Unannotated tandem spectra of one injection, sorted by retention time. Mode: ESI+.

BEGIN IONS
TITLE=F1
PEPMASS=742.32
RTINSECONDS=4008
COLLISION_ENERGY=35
726.99 100
732.43 52
724.95 49
724.04 39
583.63 38
723.22 29
727.75 28
729.74 28
731.17 23
406.07 23
720.14 21
733.19 20
715.53 20
722.08 19
END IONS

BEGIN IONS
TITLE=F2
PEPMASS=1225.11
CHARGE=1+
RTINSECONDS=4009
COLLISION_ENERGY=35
1184.85 100
1151.88 22
1185.50 16
1207.42 15
1175.44 14
953.21 12
847.80 11
1079.12 9
1203.77 9
897.83 9
1212.26 8
1141.87 8
1133.67 7
1077.38 7
END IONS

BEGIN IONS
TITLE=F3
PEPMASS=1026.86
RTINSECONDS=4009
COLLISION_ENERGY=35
810.66 100
985.72 88
1008.73 80
1001.31 77
1009.48 70
1006.24 65
960.59 55
989.63 49
1003.57 44
945.88 44
1005.45 42
992.43 38
949.29 38
837.06 35
END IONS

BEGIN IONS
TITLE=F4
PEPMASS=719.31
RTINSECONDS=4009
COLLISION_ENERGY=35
707.43 100
709.29 58
705.48 12
694.28 11
704.52 10
406.05 10
698.21 8
550.36 7
683.68 7
696.32 5
700.39 4
END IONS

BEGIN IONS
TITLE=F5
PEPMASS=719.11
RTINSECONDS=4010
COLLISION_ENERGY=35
707.43 100
709.24 65
706.71 30
710.16 18
694.78 16
405.85 11
704.58 10
683.74 10
663.47 8
692.68 8
END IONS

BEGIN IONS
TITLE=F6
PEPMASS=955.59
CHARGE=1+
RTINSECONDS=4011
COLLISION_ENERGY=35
942.38 100
935.53 91
907.10 72
724.07 61
899.37 59
916.54 58
615.56 54
832.48 51
847.14 43
825.22 39
888.47 35
895.22 35
946.06 34
920.78 33
END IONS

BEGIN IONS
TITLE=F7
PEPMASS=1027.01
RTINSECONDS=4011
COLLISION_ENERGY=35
1008.91 100
960.44 44
1001.39 34
1006.29 27
810.60 26
982.50 18
1011.73 17
971.21 16
956.69 16
963.29 15
989.88 15
1002.44 14
1007.90 14
811.74 14
END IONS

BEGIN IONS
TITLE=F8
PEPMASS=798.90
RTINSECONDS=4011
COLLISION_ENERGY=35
782.18 100
771.32 73
785.10 73
787.77 72
778.96 67
713.39 67
406.10 67
765.32 47
768.81 47
748.02 45
710.11 42
786.73 41
763.63 40
788.67 40
END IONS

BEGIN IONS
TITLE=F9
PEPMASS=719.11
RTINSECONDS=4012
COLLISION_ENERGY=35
707.22 100
709.13 51
705.41 25
696.66 19
692.93 17
708.01 14
691.44 12
700.85 12
405.92 11
644.39 8
694.47 7
698.10 6
697.32 6
END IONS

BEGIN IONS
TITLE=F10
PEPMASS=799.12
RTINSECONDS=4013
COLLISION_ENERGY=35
766.50 100
776.22 90
771.44 72
768.68 68
782.59 67
770.08 64
788.18 61
781.48 49
738.88 48
773.79 46
END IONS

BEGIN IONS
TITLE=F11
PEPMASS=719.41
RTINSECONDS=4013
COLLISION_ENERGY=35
709.32 100
707.51 72
706.72 65
643.73 20
705.54 18
683.69 16
708.25 14
691.40 13
710.23 12
405.90 12
704.55 10
647.06 10
681.65 10
653.32 9
END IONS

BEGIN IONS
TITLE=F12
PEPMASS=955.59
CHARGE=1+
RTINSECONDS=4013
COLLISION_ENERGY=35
893.68 100
932.73 89
942.59 83
903.03 71
926.04 67
814.94 43
941.74 43
882.39 42
932.12 39
937.53 37
812.74 37
936.08 33
906.94 32
473.30 27
END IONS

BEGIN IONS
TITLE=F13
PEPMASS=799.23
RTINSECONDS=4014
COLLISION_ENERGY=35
771.50 100
406.01 83
785.31 77
774.13 65
763.42 57
786.26 56
770.06 51
778.86 50
779.53 50
759.99 48
781.53 43
784.38 42
END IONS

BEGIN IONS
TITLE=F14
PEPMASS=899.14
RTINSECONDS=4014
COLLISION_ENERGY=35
810.61 100
881.38 69
811.61 61
874.98 54
870.40 45
864.76 40
821.69 31
834.88 29
883.07 28
865.65 27
807.24 26
859.82 26
770.06 26
END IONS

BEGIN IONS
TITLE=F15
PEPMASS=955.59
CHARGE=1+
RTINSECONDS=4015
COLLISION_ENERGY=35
937.86 100
891.04 50
816.80 45
711.04 39
887.91 33
944.36 27
860.00 26
572.43 24
880.46 23
798.91 22
887.18 20
785.10 19
938.49 19
739.34 18
END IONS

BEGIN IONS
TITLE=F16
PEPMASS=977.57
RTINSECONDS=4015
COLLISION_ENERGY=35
864.61 100
818.70 12
865.68 7
717.61 7
863.93 6
846.47 5
767.02 4
495.36 4
693.76 2
594.49 2
481.41 2
792.50 2
802.58 1
950.43 1
END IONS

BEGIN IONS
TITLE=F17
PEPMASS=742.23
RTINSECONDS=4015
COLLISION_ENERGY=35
732.68 100
729.62 60
731.09 47
731.79 36
722.46 35
724.95 34
710.74 29
734.56 27
708.87 26
643.80 23
692.88 22
660.18 20
688.78 18
405.88 18
END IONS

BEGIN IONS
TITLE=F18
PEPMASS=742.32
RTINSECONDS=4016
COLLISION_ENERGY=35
732.60 100
722.08 39
726.91 33
731.58 25
711.20 23
737.80 22
723.71 17
689.23 16
714.81 12
END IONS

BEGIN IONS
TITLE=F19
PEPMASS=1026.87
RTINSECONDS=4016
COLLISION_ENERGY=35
1006.17 100
1001.45 97
992.16 54
1008.64 51
810.73 43
1009.37 43
952.19 39
978.36 38
923.57 38
960.78 36
1007.81 33
993.06 32
END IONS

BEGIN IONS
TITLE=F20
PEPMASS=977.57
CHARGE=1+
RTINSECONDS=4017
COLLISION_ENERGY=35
864.58 100
818.58 13
865.66 9
717.57 7
846.63 4
495.31 4
594.53 4
693.59 2
792.66 2
959.65 2
859.78 1
481.36 1
382.34 1
931.79 1
END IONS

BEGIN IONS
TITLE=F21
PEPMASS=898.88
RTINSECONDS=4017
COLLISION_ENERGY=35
810.66 100
883.10 63
881.13 61
835.48 41
874.46 35
830.81 33
864.74 32
858.08 30
739.13 29
811.59 28
861.68 27
882.02 26
877.99 26
862.74 25
END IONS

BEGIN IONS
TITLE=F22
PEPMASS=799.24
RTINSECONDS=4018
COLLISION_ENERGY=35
788.77 100
769.09 57
774.14 54
765.71 49
771.43 38
405.81 30
END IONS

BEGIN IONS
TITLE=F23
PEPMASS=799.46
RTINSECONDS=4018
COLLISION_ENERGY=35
788.41 100
771.41 61
783.74 52
784.86 49
406.21 47
781.78 44
778.22 44
781.10 36
END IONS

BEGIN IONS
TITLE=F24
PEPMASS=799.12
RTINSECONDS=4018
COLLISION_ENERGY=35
781.85 100
779.08 68
731.09 45
667.66 43
746.63 41
742.52 38
END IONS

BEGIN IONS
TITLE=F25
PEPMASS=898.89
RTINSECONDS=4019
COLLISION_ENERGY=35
810.55 100
878.51 50
809.30 40
END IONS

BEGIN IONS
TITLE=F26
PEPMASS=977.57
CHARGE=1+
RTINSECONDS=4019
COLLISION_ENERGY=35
864.58 100
818.59 10
865.66 8
717.53 5
846.56 5
792.47 4
495.33 3
594.49 3
959.60 2
915.71 2
693.54 2
481.40 1
953.61 1
819.51 1
END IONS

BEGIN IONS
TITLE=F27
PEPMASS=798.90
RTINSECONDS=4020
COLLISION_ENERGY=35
768.99 100
772.03 93
786.23 73
777.82 53
785.18 53
696.05 43
END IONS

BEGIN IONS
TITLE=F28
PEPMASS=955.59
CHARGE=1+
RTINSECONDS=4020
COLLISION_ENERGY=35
882.76 100
917.85 50
473.40 36
591.89 32
908.63 31
755.19 29
640.11 26
761.62 24
755.80 22
573.55 20
509.55 19
944.74 13
673.09 5
END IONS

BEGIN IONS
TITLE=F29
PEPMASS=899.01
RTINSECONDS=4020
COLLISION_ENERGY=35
810.75 100
862.76 94
882.80 94
857.75 85
810.04 65
885.06 59
END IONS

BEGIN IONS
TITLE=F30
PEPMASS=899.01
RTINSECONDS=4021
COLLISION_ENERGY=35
810.46 100
864.77 89
788.36 54
836.96 40
869.33 34
874.98 32
770.71 32
811.40 30
765.43 29
886.13 28
882.92 28
807.04 26
868.03 25
END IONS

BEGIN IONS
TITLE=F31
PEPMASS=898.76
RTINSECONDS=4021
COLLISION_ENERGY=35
810.62 100
883.19 73
869.48 64
874.59 64
835.23 53
811.65 48
739.92 43
868.52 40
865.25 37
769.94 37
831.09 36
END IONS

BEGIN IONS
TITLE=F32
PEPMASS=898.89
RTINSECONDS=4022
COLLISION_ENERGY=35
810.43 100
883.11 75
881.24 70
811.50 49
835.72 47
END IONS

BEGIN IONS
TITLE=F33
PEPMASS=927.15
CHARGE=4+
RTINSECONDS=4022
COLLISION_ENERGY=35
1969.27 100
1981.98 77
1928.03 59
1933.85 50
1987.14 42
1954.60 32
1916.07 26
1942.84 23
1977.02 15
880.33 15
1027.27 13
1990.20 13
1986.26 12
1998.06 12
END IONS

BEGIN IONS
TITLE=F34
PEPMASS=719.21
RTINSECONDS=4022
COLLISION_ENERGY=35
707.34 100
709.52 35
706.50 28
708.89 27
704.39 12
684.69 11
695.48 11
681.78 9
701.94 9
END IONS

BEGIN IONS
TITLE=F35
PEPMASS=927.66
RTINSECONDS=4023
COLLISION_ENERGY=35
908.66 100
880.29 54
903.08 45
810.59 41
818.74 40
859.84 36
890.79 36
882.36 32
811.63 27
883.50 26
909.61 23
895.66 21
913.87 19
899.88 19
END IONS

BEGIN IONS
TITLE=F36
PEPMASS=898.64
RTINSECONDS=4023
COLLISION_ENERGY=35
810.56 100
869.24 65
811.51 51
882.60 50
875.07 49
835.41 48
863.01 46
880.09 39
861.83 37
864.87 35
794.43 34
END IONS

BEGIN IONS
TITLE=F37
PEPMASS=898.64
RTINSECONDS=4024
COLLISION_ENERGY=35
810.54 100
883.09 67
881.43 64
835.35 53
866.16 40
770.05 38
811.63 38
857.86 37
874.54 37
860.48 36
861.77 33
END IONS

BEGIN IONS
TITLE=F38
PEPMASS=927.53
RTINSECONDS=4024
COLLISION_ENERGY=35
818.73 100
811.46 71
913.76 70
880.20 69
810.58 59
816.13 58
892.98 55
903.05 53
779.16 52
859.52 42
870.17 39
789.98 39
760.07 37
880.96 34
END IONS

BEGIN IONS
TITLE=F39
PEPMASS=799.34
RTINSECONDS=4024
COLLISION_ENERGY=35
783.87 100
784.96 69
789.22 53
780.27 52
406.06 45
781.69 44
787.92 41
790.05 38
778.75 36
771.43 35
713.51 35
END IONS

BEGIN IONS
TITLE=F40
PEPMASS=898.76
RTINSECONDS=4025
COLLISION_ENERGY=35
810.63 100
883.07 70
869.18 53
864.48 44
835.24 38
880.84 37
863.08 34
811.54 33
862.17 31
860.10 31
746.47 30
827.64 28
884.45 28
END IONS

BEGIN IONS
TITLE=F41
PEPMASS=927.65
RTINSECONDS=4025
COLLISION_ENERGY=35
810.46 100
880.02 94
902.93 93
899.01 80
914.23 65
818.72 62
869.38 60
882.34 56
859.70 50
908.50 48
892.54 48
837.52 47
790.25 46
880.97 46
END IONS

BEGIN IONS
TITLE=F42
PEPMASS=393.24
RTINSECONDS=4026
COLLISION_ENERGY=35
262.00 100
228.08 29
234.10 15
375.20 9
200.13 7
166.04 5
120.02 2
347.37 2
237.21 1
132.24 1
152.11 1
END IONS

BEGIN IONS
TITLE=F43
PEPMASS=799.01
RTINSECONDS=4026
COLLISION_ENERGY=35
788.49 100
781.23 85
713.71 76
778.98 75
783.47 55
745.31 53
406.03 51
720.47 48
784.60 47
END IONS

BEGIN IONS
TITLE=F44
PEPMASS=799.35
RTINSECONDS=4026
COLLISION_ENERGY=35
769.30 100
713.82 78
787.78 62
405.88 58
757.08 55
END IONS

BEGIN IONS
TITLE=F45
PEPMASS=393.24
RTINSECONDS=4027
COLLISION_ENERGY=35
262.04 100
228.03 29
234.06 15
200.10 8
374.89 7
165.91 4
347.36 1
365.52 1
331.56 1
299.39 1
END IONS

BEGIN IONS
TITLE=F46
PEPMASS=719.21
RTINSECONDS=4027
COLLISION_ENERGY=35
707.14 100
709.22 48
705.56 30
708.54 17
694.00 11
704.36 10
710.27 10
691.99 9
684.00 9
698.52 9
405.78 8
694.74 7
END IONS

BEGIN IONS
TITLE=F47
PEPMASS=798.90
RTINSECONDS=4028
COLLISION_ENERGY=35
784.73 100
750.03 96
779.24 85
786.49 61
688.75 56
667.43 46
755.94 43
713.60 43
END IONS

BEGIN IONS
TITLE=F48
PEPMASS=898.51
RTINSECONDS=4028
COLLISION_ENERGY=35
810.61 100
864.84 84
883.02 83
870.22 45
811.53 44
875.06 42
812.61 41
733.24 35
END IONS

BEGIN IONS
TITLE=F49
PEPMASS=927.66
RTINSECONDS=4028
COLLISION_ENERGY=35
909.02 100
908.40 93
881.72 71
790.33 70
810.59 69
874.89 53
826.36 38
880.32 38
735.46 36
776.78 30
778.95 29
819.03 28
807.96 27
860.81 26
END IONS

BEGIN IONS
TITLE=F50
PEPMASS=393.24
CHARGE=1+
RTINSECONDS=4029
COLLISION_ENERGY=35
262.06 100
228.01 35
234.03 10
375.29 9
200.09 5
166.12 2
347.45 1
374.69 1
END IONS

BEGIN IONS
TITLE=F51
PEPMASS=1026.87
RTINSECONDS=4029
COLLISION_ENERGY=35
810.60 100
1009.30 84
1006.88 78
1008.52 68
1001.47 67
960.63 61
982.15 52
1011.50 49
971.53 47
1010.53 41
962.31 39
994.61 38
932.72 37
951.73 37
END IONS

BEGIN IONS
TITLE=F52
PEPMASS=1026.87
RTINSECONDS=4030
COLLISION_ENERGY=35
992.39 100
1001.41 94
960.48 85
994.75 64
1009.03 62
959.86 61
810.58 51
1006.19 49
1007.15 48
989.67 45
965.37 43
811.69 40
975.34 38
958.24 35
END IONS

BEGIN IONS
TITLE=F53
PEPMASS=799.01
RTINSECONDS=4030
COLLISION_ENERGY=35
783.58 100
778.94 87
781.46 77
787.99 77
779.96 47
774.29 46
713.69 39
785.44 38
739.22 38
784.67 34
405.90 31
745.34 30
END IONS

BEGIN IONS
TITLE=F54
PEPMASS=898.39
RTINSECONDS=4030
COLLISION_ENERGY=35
810.71 100
865.00 85
811.63 54
835.46 52
861.96 46
881.18 43
881.80 41
769.85 38
886.67 38
882.72 35
869.56 29
739.20 28
END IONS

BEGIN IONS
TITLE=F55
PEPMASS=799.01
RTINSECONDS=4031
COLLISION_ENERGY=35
784.61 100
781.51 73
788.24 70
779.37 40
END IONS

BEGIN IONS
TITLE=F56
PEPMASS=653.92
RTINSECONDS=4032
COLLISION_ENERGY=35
638.54 100
635.64 85
550.49 69
633.30 54
405.86 47
640.06 42
642.75 37
514.20 28
END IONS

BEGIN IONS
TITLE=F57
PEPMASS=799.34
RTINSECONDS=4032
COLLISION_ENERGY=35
788.12 100
771.51 98
781.45 53
789.10 52
786.01 45
405.79 42
END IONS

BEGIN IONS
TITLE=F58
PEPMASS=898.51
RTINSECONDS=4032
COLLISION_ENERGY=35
874.92 100
825.41 86
803.25 83
821.10 83
810.58 80
END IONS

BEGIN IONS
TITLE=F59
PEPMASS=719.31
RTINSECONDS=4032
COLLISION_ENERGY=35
707.38 100
709.33 96
705.56 46
704.67 23
706.74 20
708.18 14
694.43 11
697.82 11
405.71 11
696.58 10
550.38 10
END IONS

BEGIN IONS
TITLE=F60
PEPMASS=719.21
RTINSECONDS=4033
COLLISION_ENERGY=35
707.19 100
709.37 73
708.18 17
705.07 14
705.79 11
698.51 10
697.45 9
704.07 8
657.34 8
405.88 7
702.04 7
END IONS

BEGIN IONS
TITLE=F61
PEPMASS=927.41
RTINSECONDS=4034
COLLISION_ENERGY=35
880.32 100
810.66 99
902.97 76
899.21 49
888.40 47
874.30 41
892.40 39
807.85 39
913.82 38
791.85 38
871.59 37
818.84 37
896.10 34
909.01 33
END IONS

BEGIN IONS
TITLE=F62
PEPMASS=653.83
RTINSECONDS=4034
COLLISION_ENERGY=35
643.77 100
636.67 75
635.59 68
550.50 51
638.20 45
641.92 39
642.75 31
END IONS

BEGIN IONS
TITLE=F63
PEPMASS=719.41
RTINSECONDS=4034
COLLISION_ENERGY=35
707.29 100
709.28 56
705.56 21
706.37 18
683.91 15
704.63 13
693.91 12
406.05 11
703.37 11
550.33 11
END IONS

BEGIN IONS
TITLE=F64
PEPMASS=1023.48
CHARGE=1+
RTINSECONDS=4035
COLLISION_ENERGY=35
972.82 100
949.01 79
987.10 78
829.01 71
779.32 68
1002.28 63
938.59 63
441.11 40
846.65 36
863.53 35
489.32 33
531.74 32
580.65 21
890.80 18
END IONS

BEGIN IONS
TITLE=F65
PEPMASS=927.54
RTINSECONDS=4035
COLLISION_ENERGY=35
880.47 100
914.08 73
908.87 51
810.61 39
882.78 38
910.97 29
818.83 29
779.71 27
811.64 24
790.26 22
860.07 22
881.51 20
898.90 19
888.30 16
END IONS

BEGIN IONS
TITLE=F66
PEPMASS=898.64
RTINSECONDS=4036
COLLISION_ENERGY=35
874.36 100
810.62 80
830.99 80
835.11 55
869.06 54
864.75 53
862.10 42
883.18 41
867.14 36
811.60 34
851.98 33
858.34 33
860.25 32
668.35 30
END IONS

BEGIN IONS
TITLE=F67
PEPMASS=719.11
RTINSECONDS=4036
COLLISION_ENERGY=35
707.34 100
709.26 64
705.81 14
694.37 9
698.49 9
405.87 8
658.63 8
550.42 8
683.60 7
668.07 7
704.17 7
END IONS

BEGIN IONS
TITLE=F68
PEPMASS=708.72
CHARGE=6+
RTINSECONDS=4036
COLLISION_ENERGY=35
1990.58 100
1992.20 85
1943.66 47
795.67 38
781.33 32
1959.35 26
1925.58 22
1988.79 21
802.22 21
976.97 20
801.33 20
692.43 19
761.83 16
1999.85 14
END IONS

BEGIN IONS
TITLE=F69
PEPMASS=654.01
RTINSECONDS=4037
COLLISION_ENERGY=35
636.41 100
638.45 74
405.97 57
635.43 54
550.41 44
645.21 34
634.01 33
643.02 29
451.29 28
642.23 26
END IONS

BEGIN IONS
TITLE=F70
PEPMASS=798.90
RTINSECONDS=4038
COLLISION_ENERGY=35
779.49 100
783.66 91
781.82 70
788.31 65
739.22 65
721.48 51
701.46 49
781.13 49
END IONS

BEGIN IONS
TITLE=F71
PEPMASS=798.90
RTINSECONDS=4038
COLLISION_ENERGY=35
785.89 100
783.63 81
405.96 72
772.37 67
788.87 63
787.82 63
782.96 58
776.94 55
761.16 54
END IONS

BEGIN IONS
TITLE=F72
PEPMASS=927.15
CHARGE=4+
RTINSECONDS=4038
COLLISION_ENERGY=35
1961.57 100
1994.72 90
1981.35 88
1938.39 85
1992.90 62
1027.30 62
880.46 49
1908.33 49
1979.71 46
1035.79 40
1971.47 40
1828.83 40
1001.11 38
856.76 36
END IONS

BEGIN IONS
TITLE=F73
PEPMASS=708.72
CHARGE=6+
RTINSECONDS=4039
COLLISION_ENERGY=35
1973.76 100
795.65 99
781.11 65
802.23 49
798.49 45
976.83 45
761.68 41
801.31 39
781.77 38
692.37 34
764.27 34
952.10 27
674.46 27
786.77 25
END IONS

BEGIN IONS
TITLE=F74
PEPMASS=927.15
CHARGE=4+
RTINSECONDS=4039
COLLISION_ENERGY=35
1998.37 100
1027.15 96
1993.29 95
1967.88 89
1038.68 63
1932.72 53
880.53 48
1173.33 48
902.82 45
1989.03 45
1101.97 41
810.56 41
913.73 39
1017.30 36
END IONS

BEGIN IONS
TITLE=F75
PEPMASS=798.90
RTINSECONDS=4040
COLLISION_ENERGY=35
779.30 100
786.91 55
769.01 49
788.61 47
784.90 47
405.96 43
780.87 34
745.66 33
701.38 33
787.99 32
755.99 32
713.43 32
768.32 29
766.05 29
END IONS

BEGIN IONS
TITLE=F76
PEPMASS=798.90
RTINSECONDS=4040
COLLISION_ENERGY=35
769.86 100
779.71 97
781.78 93
784.83 86
783.87 79
788.12 56
710.78 49
END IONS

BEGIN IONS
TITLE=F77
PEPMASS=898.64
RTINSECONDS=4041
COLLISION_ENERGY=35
874.54 100
810.49 46
858.25 43
811.54 29
842.84 29
830.72 28
869.11 24
882.91 23
835.32 23
885.14 20
831.82 18
875.45 18
END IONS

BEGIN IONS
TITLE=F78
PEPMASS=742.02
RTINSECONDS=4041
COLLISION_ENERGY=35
730.72 100
719.29 72
720.90 48
668.42 38
733.02 33
722.06 33
729.82 29
405.91 27
708.72 27
END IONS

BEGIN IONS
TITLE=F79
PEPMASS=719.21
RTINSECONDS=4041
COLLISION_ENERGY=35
707.30 100
709.47 61
694.24 29
693.18 19
710.33 17
704.80 14
621.86 12
708.71 10
405.80 9
END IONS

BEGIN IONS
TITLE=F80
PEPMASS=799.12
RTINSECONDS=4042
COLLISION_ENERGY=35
779.00 100
783.39 79
785.03 79
776.27 59
787.33 53
774.48 52
781.51 46
709.66 44
406.17 43
752.29 42
777.94 42
734.80 41
779.85 40
END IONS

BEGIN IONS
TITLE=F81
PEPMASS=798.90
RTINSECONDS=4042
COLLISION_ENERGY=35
785.13 100
786.56 56
767.19 50
768.73 37
782.77 36
742.39 34
END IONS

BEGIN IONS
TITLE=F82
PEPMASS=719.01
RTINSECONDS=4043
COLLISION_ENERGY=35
707.39 100
709.41 90
704.85 16
696.19 16
708.09 15
700.55 15
706.09 14
697.94 14
694.38 13
692.48 12
517.80 11
683.77 11
676.13 11
406.47 10
END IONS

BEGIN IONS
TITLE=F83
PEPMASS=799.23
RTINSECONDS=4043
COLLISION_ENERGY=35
783.41 100
779.40 89
781.61 79
659.39 67
752.21 65
706.42 56
755.84 47
765.78 45
END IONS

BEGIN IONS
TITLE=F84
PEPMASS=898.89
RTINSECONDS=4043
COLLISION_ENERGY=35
810.56 100
835.34 83
862.09 68
883.00 65
874.98 58
864.96 47
857.87 41
804.97 39
860.74 33
887.42 29
END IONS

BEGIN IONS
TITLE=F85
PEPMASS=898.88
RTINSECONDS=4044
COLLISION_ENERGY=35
810.60 100
881.76 50
874.65 38
862.33 37
883.05 35
811.74 35
771.00 31
869.54 31
835.23 30
883.96 24
760.28 22
788.33 22
843.21 21
793.81 21
END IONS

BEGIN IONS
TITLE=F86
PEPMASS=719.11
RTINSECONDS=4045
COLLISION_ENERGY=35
707.46 100
709.39 74
405.85 14
696.04 12
705.17 11
691.42 10
706.19 10
704.10 9
702.72 8
550.45 8
708.55 7
688.87 6
710.12 6
685.79 6
END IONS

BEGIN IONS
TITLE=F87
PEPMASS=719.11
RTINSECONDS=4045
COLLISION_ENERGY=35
709.29 100
707.28 91
705.72 22
696.22 12
696.99 11
702.05 10
405.94 8
651.66 8
694.62 7
END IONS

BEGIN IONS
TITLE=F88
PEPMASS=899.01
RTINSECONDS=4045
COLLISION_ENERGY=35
810.51 100
882.94 56
811.50 35
885.13 30
830.84 29
864.59 28
835.26 27
862.08 26
874.77 25
881.29 24
887.50 23
820.94 20
812.53 20
880.44 19
END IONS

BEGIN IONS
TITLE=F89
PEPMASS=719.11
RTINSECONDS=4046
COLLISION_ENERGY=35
707.32 100
709.39 79
691.83 24
684.15 22
710.21 17
706.11 17
705.29 16
668.21 16
697.03 15
702.36 14
708.34 13
678.19 12
698.64 12
703.33 12
END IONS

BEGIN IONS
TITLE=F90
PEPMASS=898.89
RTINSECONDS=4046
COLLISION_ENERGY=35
864.69 100
874.83 61
810.56 48
811.68 45
757.88 43
850.90 43
805.63 38
866.42 34
821.66 33
END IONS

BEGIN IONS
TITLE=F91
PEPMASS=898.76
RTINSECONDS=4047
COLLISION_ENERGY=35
810.58 100
869.49 84
881.20 84
874.58 79
857.88 50
860.90 47
848.79 47
864.31 46
862.64 45
880.59 41
865.01 33
END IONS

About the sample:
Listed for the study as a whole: food metagenome, blank sample
MS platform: LTQ-FT (Thermo Fisher Scientific)
Sample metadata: organism: food metagenome; food: Cheese (Parmesan)
Dataset: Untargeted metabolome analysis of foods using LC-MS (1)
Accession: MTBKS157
